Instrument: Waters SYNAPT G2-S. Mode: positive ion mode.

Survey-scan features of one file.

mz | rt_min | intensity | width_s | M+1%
319.160 | 9.02 | 2.1e3 | 15 | 18
180.102 | 9.02 | 8.7e2 | 8 | 12
405.160 | 9.02 | 4.3e2 | 7 | -
279.154 | 9.04 | 8.9e2 | 20 | -
270.064 | 9.04 | 8.4e2 | 5 | -
136.062 | 9.04 | 5.7e2 | 12 | -
458.128 | 9.04 | 5.0e2 | 13 | -
325.114 | 9.04 | 4.7e2 | 7 | -
684.200 | 9.04 | 4.7e2 | 7 | -
489.109 | 9.04 | 4.4e2 | 14 | -
298.096 | 9.06 | 1.5e3 | 12 | 19
138.055 | 9.06 | 9.5e2 | 19 | -
283.128 | 9.06 | 5.7e2 | 23 | -
290.146 | 9.06 | 4.6e2 | 5 | -
450.125 | 9.06 | 4.5e2 | 6 | -
337.171 | 9.06 | 3.9e2 | 11 | 33
247.104 | 9.06 | 3.9e2 | 11 | -
248.111 | 9.07 | 6.3e2 | 10 | -
410.164 | 9.09 | 2.3e3 | 9 | 14
247.139 | 9.09 | 2.2e3 | 12 | 17
358.112 | 9.09 | 1.8e3 | 5 | 30
182.081 | 9.09 | 1.4e3 | 8 | 16
838.306 | 9.09 | 6.7e2 | 8 | -
137.046 | 9.09 | 6.7e2 | 6 | -
303.064 | 9.09 | 4.8e2 | 14 | -
749.280 | 9.09 | 4.4e2 | 12 | -
142.050 | 9.11 | 1.0e3 | 4 | -
268.165 | 9.11 | 8.0e2 | 15 | -
408.162 | 9.11 | 4.0e2 | 8 | -
124.039 | 9.11 | 3.9e2 | 10 | -
219.133 | 9.13 | 2.0e3 | 9 | -
540.165 | 9.13 | 7.1e2 | 4 | -
273.119 | 9.13 | 6.5e2 | 5 | -
236.148 | 9.13 | 5.6e2 | 22 | -
152.056 | 9.14 | 1.6e3 | 13 | -
223.074 | 9.14 | 1.0e3 | 11 | -
189.086 | 9.14 | 4.1e2 | 8 | -
134.027 | 9.17 | 9.6e2 | 12 | -
308.096 | 9.17 | 7.7e2 | 7 | -
272.076 | 9.17 | 4.3e2 | 8 | -
470.148 | 9.17 | 4.0e2 | 6 | 48
307.058 | 9.19 | 2.1e3 | 7 | -
290.086 | 9.19 | 1.5e3 | 6 | -
271.037 | 9.19 | 1.2e3 | 7 | -
214.017 | 9.19 | 1.1e3 | 7 | -
261.054 | 9.19 | 7.5e2 | 5 | -
672.191 | 9.19 | 6.1e2 | 5 | -
200.037 | 9.19 | 4.7e2 | 16 | -
688.164 | 9.19 | 4.3e2 | 13 | -
304.159 | 9.19 | 4.2e2 | 6 | -
121.028 | 9.19 | 3.9e2 | 5 | -
204.086 | 9.21 | 6.3e2 | 16 | -
140.016 | 9.21 | 3.9e2 | 10 | -
819.283 | 9.22 | 1.1e3 | 5 | -
146.045 | 9.22 | 7.0e2 | 10 | -
249.144 | 9.22 | 6.4e2 | 12 | -
348.139 | 9.24 | 9.4e2 | 5 | 30
128.034 | 9.24 | 8.2e2 | 12 | -
249.082 | 9.24 | 6.1e2 | 10 | -
100.039 | 9.24 | 4.4e2 | 12 | -
124.087 | 9.24 | 4.3e2 | 22 | -
758.223 | 9.24 | 3.9e2 | 23 | -
270.010 | 9.26 | 5.4e2 | 6 | -
371.056 | 9.26 | 4.0e2 | 7 | -
341.046 | 9.27 | 1.6e3 | 4 | -
238.038 | 9.27 | 9.0e2 | 4 | -
349.135 | 9.27 | 6.9e2 | 8 | -
314.035 | 9.27 | 6.0e2 | 8 | -
495.095 | 9.27 | 5.9e2 | 6 | -
759.218 | 9.27 | 4.8e2 | 16 | 77
296.097 | 9.29 | 7.2e2 | 15 | -
204.032 | 9.29 | 5.0e2 | 7 | -
462.181 | 9.29 | 3.8e2 | 5 | -
275.158 | 9.31 | 7.1e2 | 17 | -
454.153 | 9.31 | 7.0e2 | 11 | -
268.167 | 9.31 | 4.6e2 | 7 | -
278.087 | 9.31 | 4.5e2 | 8 | -
398.067 | 9.31 | 3.9e2 | 6 | -
250.037 | 9.33 | 1.0e3 | 8 | -
442.191 | 9.33 | 6.1e2 | 5 | -
472.164 | 9.33 | 4.8e2 | 8 | -
206.044 | 9.33 | 4.1e2 | 5 | -
264.053 | 9.33 | 3.9e2 | 13 | -
273.143 | 9.34 | 5.1e2 | 20 | -
255.105 | 9.34 | 4.2e2 | 11 | -
283.139 | 9.36 | 5.5e2 | 10 | -
335.155 | 9.38 | 6.0e2 | 11 | -
205.154 | 9.39 | 1.4e3 | 16 | -
210.112 | 9.39 | 8.2e2 | 31 | -
283.129 | 9.39 | 7.2e2 | 17 | -
170.081 | 9.39 | 6.5e2 | 30 | -
313.138 | 9.39 | 6.4e2 | 24 | -
138.055 | 9.39 | 6.3e2 | 26 | -
256.117 | 9.39 | 4.8e2 | 12 | -
349.134 | 9.39 | 4.7e2 | 3 | -
327.031 | 9.39 | 3.9e2 | 11 | -
194.102 | 9.39 | 3.9e2 | 38 | -
341.046 | 9.41 | 1.7e3 | 7 | -
147.113 | 9.41 | 7.1e2 | 9 | -
245.112 | 9.41 | 4.3e2 | 11 | -
